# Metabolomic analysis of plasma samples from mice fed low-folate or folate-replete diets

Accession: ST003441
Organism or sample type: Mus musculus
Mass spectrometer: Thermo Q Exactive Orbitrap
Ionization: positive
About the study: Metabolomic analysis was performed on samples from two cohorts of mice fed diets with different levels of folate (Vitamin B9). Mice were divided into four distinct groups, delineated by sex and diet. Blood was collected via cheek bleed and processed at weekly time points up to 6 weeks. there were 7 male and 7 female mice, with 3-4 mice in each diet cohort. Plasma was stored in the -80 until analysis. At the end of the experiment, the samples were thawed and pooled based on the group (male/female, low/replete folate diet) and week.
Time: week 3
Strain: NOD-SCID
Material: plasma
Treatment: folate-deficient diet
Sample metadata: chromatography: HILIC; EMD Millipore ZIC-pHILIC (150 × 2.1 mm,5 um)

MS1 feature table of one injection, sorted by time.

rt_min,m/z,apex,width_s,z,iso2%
7.94,794.299,8.4e5,11,-,-
7.94,969.363,6.0e5,10,-,-
7.94,971.251,5.5e5,31,-,-
7.94,876.028,4.4e5,13,-,-
7.94,160.126,3.9e5,10,-,-
7.94,728.277,3.6e5,10,-,-
7.94,107.830,1.9e5,40,-,-
7.94,97.047,1.6e5,32,-,-
7.94,97.080,1.6e5,14,-,-
7.96,972.699,1.0e6,7,-,-
7.96,972.144,9.0e5,14,3,-
7.96,872.126,7.1e5,30,-,-
7.96,875.830,5.9e5,19,-,-
7.96,291.118,5.0e5,13,-,-
7.96,128.954,3.8e5,24,-,-
7.96,966.804,3.3e5,6,-,-
7.96,85.028,2.9e5,12,-,-
7.96,161.130,1.9e5,8,-,-
7.98,794.482,8.6e5,6,-,-
7.98,445.165,5.1e5,67,-,-
7.98,102.091,3.8e5,12,-,-
7.98,172.152,1.9e5,8,-,-
7.98,107.632,1.6e5,13,-,-
8.00,972.032,5.5e5,14,-,-
8.00,875.929,4.7e5,25,-,-
8.00,215.139,2.8e5,24,-,-
8.00,794.663,2.4e5,7,-,-
8.00,260.074,1.6e5,12,-,-
8.02,970.031,1.1e6,6,-,-
8.02,301.083,5.0e5,10,-,-
8.02,266.111,4.8e5,18,-,-
8.02,963.805,4.0e5,10,-,-
8.02,144.102,3.5e5,11,-,-
8.02,362.138,2.7e5,25,-,-
8.04,875.730,7.6e5,20,-,-
8.04,794.390,6.6e5,30,-,-
8.04,150.058,3.0e5,11,-,-
8.04,868.826,2.8e5,12,-,-
8.04,971.921,2.6e5,8,-,-
8.04,715.977,2.6e5,11,-,-
8.04,973.473,2.0e5,11,-,-
8.04,795.573,2.0e5,10,-,-
8.06,874.030,1.2e6,8,-,-
8.06,966.915,3.4e5,33,-,-
8.06,405.199,2.4e5,52,-,-
8.06,241.155,1.7e5,45,-,-
8.08,244.129,1.2e6,28,-,-
8.08,874.930,1.0e6,12,-,-
8.08,290.160,1.9e5,8,-,-
8.08,385.003,1.6e5,12,-,-
8.08,391.960,1.6e5,19,-,-
8.08,657.202,1.5e5,14,-,-
8.10,315.082,1.0e6,15,-,-
8.10,212.104,5.5e5,54,-,-
8.10,969.474,3.0e5,21,-,-
8.10,244.079,2.7e5,21,-,-
8.10,873.028,2.6e5,28,-,-
8.10,277.089,2.1e5,11,-,-
8.10,775.558,1.5e5,12,-,-
8.10,237.911,1.4e5,12,-,-
8.10,406.985,1.2e5,11,-,-
8.10,144.928,1.1e5,5,-,-
8.12,874.328,4.1e5,26,-,-
8.12,302.071,2.8e5,12,-,-
8.12,877.825,2.4e5,12,-,-
8.12,385.128,2.4e5,13,-,-
8.12,206.045,2.3e5,21,-,-
8.12,872.429,2.1e5,7,-,-
8.12,180.087,1.7e5,11,-,-
8.14,344.134,5.7e5,11,-,-
8.16,876.129,2.7e5,11,-,-
8.16,927.129,1.9e5,6,-,-
8.16,354.161,1.8e5,8,-,-
8.16,845.970,1.5e5,12,-,-
8.16,205.086,1.4e5,26,-,-
8.18,366.115,3.6e5,11,-,-
8.18,927.352,2.4e5,14,-,-
8.20,197.090,9.1e5,13,-,-
8.20,130.086,8.4e5,19,-,-
8.20,112.076,4.9e5,13,-,-
8.20,84.081,2.0e5,12,-,-
8.20,332.145,1.4e5,7,-,-
8.20,708.228,1.3e5,7,-,-
8.20,119.090,1.1e5,26,-,-
8.22,148.097,9.6e5,15,-,-
8.22,853.619,2.9e5,14,-,-
8.22,975.137,2.4e5,19,-,-
8.22,871.526,2.1e5,13,-,-
8.22,212.079,1.7e5,19,-,-
8.22,794.755,1.6e5,9,-,-
8.24,803.407,3.3e5,21,-,-
8.24,210.017,2.8e5,9,-,-
8.24,853.558,2.5e5,24,-,-
8.24,977.139,2.4e5,11,-,-
8.24,423.183,2.3e5,57,-,-
8.24,889.634,1.6e5,8,-,-
8.24,123.964,1.2e5,17,-,-
8.26,74.024,2.8e5,12,-,-
8.26,781.221,2.5e5,8,-,-
8.26,973.583,1.7e5,8,-,-
8.26,194.049,1.5e5,7,-,-
8.26,728.193,1.2e5,13,-,-
8.28,173.092,9.3e5,13,-,-
8.28,853.369,2.9e5,13,-,-
8.28,204.009,2.4e5,12,-,-
8.28,803.291,2.0e5,8,-,-
8.28,377.141,1.9e5,8,-,-
8.28,75.026,1.5e5,9,-,-
8.30,172.067,7.6e5,12,-,-
8.30,869.025,1.9e5,13,-,-
8.30,154.044,1.6e5,18,-,-
8.30,123.055,1.2e5,26,-,-
8.30,172.153,1.0e5,8,-,-
8.32,853.495,5.1e5,14,-,-
8.32,146.081,1.1e5,6,-,-
8.32,870.527,1.1e5,9,-,-
8.34,269.111,3.3e5,9,-,-
8.34,212.179,2.4e5,14,-,-
8.34,140.118,1.1e5,15,-,-
8.36,803.231,4.7e5,6,-,-
8.36,213.000,4.4e5,8,-,-
8.36,758.719,2.9e5,9,-,-
8.36,142.134,1.9e5,22,-,-
8.36,234.982,1.3e5,6,-,-
8.38,988.923,3.7e5,13,-,-
8.38,106.089,3.3e5,14,-,-
8.38,803.467,3.0e5,15,-,-
8.38,744.632,2.9e5,16,-,-
8.38,988.477,2.7e5,20,3,-
8.38,633.178,2.3e5,6,-,-
8.38,890.229,1.9e5,23,-,-
8.38,758.775,1.5e5,13,-,-
8.38,989.367,1.5e5,7,-,-
8.38,845.879,1.3e5,11,-,-
8.40,988.701,4.6e5,20,-,-
8.40,168.077,3.3e5,12,-,-
8.40,890.031,3.0e5,12,-,-
8.40,803.349,2.3e5,28,-,-
8.40,106.057,1.9e5,13,-,-
8.40,775.224,1.8e5,14,-,-
8.40,348.176,1.8e5,25,-,-
8.42,317.174,5.5e5,19,-,-
8.42,290.269,1.5e5,31,-,-
8.44,184.064,7.4e5,13,-,-
8.44,269.040,3.6e5,11,-,-
8.44,383.203,3.1e5,14,-,-
8.44,715.663,3.0e5,14,-,-
8.44,276.144,2.8e5,9,-,-
8.44,989.033,2.5e5,23,-,-
8.44,683.270,2.4e5,9,-,-
8.44,758.886,1.7e5,18,-,-
8.44,231.124,1.2e5,16,-,-
8.45,247.058,7.9e5,9,-,-
8.45,774.219,2.5e5,8,-,-
8.45,181.008,2.5e5,8,-,-
8.45,235.092,2.3e5,8,-,-
8.45,309.042,1.6e5,5,-,-
8.47,181.033,6.4e5,13,-,-
8.47,188.103,6.3e5,13,-,-
8.47,271.092,5.2e5,9,-,-
8.47,139.050,5.1e5,13,-,-
8.47,203.103,3.9e5,15,-,-
8.47,989.145,2.6e5,16,-,-
8.47,751.593,2.4e5,8,-,-
8.47,822.854,2.4e5,15,-,-
8.47,751.344,2.1e5,5,-,-
8.47,872.327,2.0e5,12,-,-
8.47,853.309,1.9e5,9,-,-
8.47,260.124,1.7e5,15,-,-
8.47,263.000,1.6e5,5,-,-
8.49,203.015,9.3e5,13,-,-
8.49,259.092,8.0e5,9,-,-
8.49,853.431,4.3e5,9,-,-
8.49,107.083,2.0e5,12,-,-
8.49,744.726,2.0e5,13,-,-
8.49,910.596,1.9e5,11,-,-
8.49,127.050,1.8e5,9,-,-
8.49,197.007,1.6e5,8,-,-
8.49,190.107,1.3e5,16,-,-
8.49,384.221,1.0e5,5,-,-
8.51,90.055,1.1e6,8,-,-
8.51,176.128,3.9e5,9,-,-
8.51,219.027,3.3e5,15,-,-
8.51,245.113,3.0e5,11,-,-
8.51,346.161,2.8e5,12,-,-
8.51,205.118,2.6e5,12,-,-
8.51,714.280,2.4e5,8,-,-
8.51,652.386,2.2e5,12,-,-
8.51,328.106,2.0e5,11,-,-
8.51,199.181,1.2e5,14,-,-
8.51,231.143,1.1e5,16,-,-
8.53,262.129,7.0e5,9,-,-
8.53,910.329,3.0e5,11,-,-
8.53,803.289,2.4e5,6,-,-
8.53,126.091,1.4e5,11,-,-
8.53,292.035,1.3e5,5,-,-
8.55,239.139,7.3e5,74,-,-
8.55,134.081,6.4e5,13,-,-
8.55,233.063,2.9e5,14,-,-
8.55,781.861,2.5e5,9,-,-
